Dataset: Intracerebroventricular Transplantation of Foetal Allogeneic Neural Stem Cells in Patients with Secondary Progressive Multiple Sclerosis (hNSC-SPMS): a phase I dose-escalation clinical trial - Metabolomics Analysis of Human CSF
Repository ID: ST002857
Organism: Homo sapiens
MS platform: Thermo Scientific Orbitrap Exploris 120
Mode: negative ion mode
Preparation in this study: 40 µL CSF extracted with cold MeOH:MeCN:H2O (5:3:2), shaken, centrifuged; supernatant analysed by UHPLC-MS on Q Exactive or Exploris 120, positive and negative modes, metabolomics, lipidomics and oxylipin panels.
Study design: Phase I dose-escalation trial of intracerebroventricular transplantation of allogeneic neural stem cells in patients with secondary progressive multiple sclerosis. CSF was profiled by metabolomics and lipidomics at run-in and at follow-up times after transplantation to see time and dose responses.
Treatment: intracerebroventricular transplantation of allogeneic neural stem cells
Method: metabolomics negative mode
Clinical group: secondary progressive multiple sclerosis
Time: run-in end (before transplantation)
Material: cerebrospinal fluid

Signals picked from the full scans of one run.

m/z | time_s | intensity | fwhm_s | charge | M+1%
72.009 | 79 | 6.5e4 | 56 | - | -
93.021 | 79 | 1.1e5 | 2 | - | -
159.015 | 79 | 5.2e5 | 29 | 1 | 13
91.022 | 80 | 1.2e5 | 10 | - | -
165.075 | 80 | 1.1e5 | 2 | - | -
188.986 | 80 | 9.0e4 | 4 | - | -
312.823 | 80 | 7.0e4 | 55 | - | -
109.041 | 81 | 7.2e4 | 6 | - | -
98.025 | 81 | 2.0e5 | 3 | - | -
202.029 | 81 | 4.1e5 | 36 | - | -
103.040 | 81 | 2.2e5 | 6 | 1 | 9
144.999 | 81 | 6.6e4 | 31 | - | -
329.022 | 82 | 7.8e4 | 21 | - | -
236.992 | 83 | 3.3e5 | 31 | 1 | 16
184.010 | 83 | 7.9e4 | 35 | - | -
98.025 | 84 | 2.1e5 | 5 | - | -
85.004 | 84 | 7.0e4 | 45 | - | -
117.019 | 84 | 6.5e4 | 58 | - | -
334.977 | 85 | 7.8e4 | 35 | - | -
157.087 | 85 | 1.0e5 | 43 | - | -
172.994 | 85 | 2.0e5 | 22 | 1 | 6
91.022 | 87 | 1.2e5 | 6 | - | -
75.009 | 88 | 2.0e5 | 8 | - | -
86.025 | 88 | 1.1e5 | 49 | - | -
113.036 | 88 | 7.4e4 | 61 | - | -
98.025 | 88 | 2.0e5 | 2 | - | -
103.040 | 88 | 2.1e5 | 3 | - | -
96.960 | 90 | 1.5e5 | 2 | - | -
222.977 | 90 | 8.4e4 | 29 | - | -
98.025 | 92 | 2.1e5 | 5 | - | -
103.040 | 93 | 2.2e5 | 9 | - | -
189.007 | 94 | 2.4e5 | 12 | - | -
91.022 | 94 | 1.2e5 | 4 | - | -
172.991 | 95 | 1.7e5 | 2 | - | -
202.987 | 95 | 3.8e5 | 14 | - | -
115.051 | 96 | 1.1e5 | 24 | - | -
170.833 | 97 | 1.5e5 | 31 | - | -
174.992 | 97 | 2.3e5 | 26 | - | -
172.994 | 98 | 1.7e5 | 3 | - | -
103.040 | 98 | 1.9e5 | 2 | - | -
74.025 | 99 | 2.3e5 | 3 | - | -
75.009 | 99 | 1.8e5 | 8 | - | -
91.022 | 100 | 1.2e5 | 10 | - | -
98.025 | 101 | 2.1e5 | 18 | - | -
316.979 | 102 | 1.1e5 | 12 | - | -
74.025 | 102 | 2.2e5 | 14 | - | -
285.026 | 103 | 9.3e4 | 8 | - | -
351.016 | 103 | 7.6e4 | 5 | - | -
269.013 | 104 | 2.6e5 | 10 | - | -
317.977 | 104 | 1.5e5 | 11 | - | -
365.032 | 104 | 1.0e5 | 6 | - | -
284.991 | 104 | 9.9e4 | 8 | - | -
731.317 | 104 | 7.9e5 | 1 | 2 | 76
487.209 | 104 | 7.1e5 | 1 | 3 | 87
283.029 | 104 | 6.2e5 | 10 | 1 | 10
126.965 | 104 | 5.7e5 | 56 | - | -
299.006 | 104 | 2.2e5 | 8 | - | -
766.835 | 104 | 1.7e5 | 1 | 2 | 56
199.007 | 104 | 8.9e4 | 1 | - | -
109.041 | 104 | 8.7e4 | 11 | - | -
97.041 | 104 | 8.4e4 | 15 | - | -
696.772 | 105 | 4.8e5 | 1 | 2 | 75
134.047 | 105 | 2.7e5 | 1 | - | -
189.007 | 105 | 2.3e5 | 5 | - | -
172.994 | 105 | 2.1e5 | 11 | - | -
103.040 | 105 | 2.1e5 | 4 | - | -
335.975 | 105 | 1.1e5 | 36 | - | -
220.996 | 105 | 6.9e4 | 13 | - | -
218.006 | 105 | 2.0e5 | 14 | - | -
241.083 | 105 | 1.1e5 | 1 | - | -
254.997 | 105 | 6.6e4 | 10 | - | -
247.119 | 105 | 1.2e5 | 1 | - | -
310.116 | 105 | 8.2e4 | 1 | - | -
359.015 | 106 | 1.6e5 | 15 | - | -
252.122 | 106 | 8.9e4 | 1 | - | -
344.999 | 106 | 7.6e4 | 8 | - | -
240.969 | 106 | 7.3e4 | 17 | - | -
91.022 | 106 | 1.5e5 | 6 | - | -
220.960 | 106 | 1.3e5 | 28 | - | -
238.969 | 106 | 1.1e5 | 27 | - | -
259.010 | 106 | 1.1e6 | 1 | - | -
345.094 | 106 | 2.1e5 | 1 | - | -
151.043 | 106 | 1.9e5 | 2 | - | -
271.070 | 106 | 1.4e5 | 1 | - | -
188.972 | 106 | 1.1e5 | 11 | - | -
375.166 | 106 | 7.6e4 | 1 | - | -
124.040 | 106 | 6.6e4 | 19 | - | -
85.030 | 107 | 2.0e5 | 1 | - | -
126.905 | 107 | 1.7e5 | 13 | - | -
158.939 | 107 | 1.1e5 | 9 | - | -
199.098 | 107 | 6.5e4 | 7 | - | -
251.013 | 107 | 1.1e5 | 2 | - | -
101.061 | 107 | 1.1e5 | 65 | - | -
177.041 | 107 | 8.4e4 | 3 | - | -
182.082 | 107 | 7.7e4 | 1 | - | -
238.077 | 107 | 5.0e5 | 1 | - | -
157.087 | 107 | 4.3e5 | 2 | 1 | 9
261.134 | 107 | 2.4e5 | 1 | - | -
165.837 | 107 | 1.0e5 | 3 | - | -
185.028 | 107 | 1.0e5 | 1 | - | -
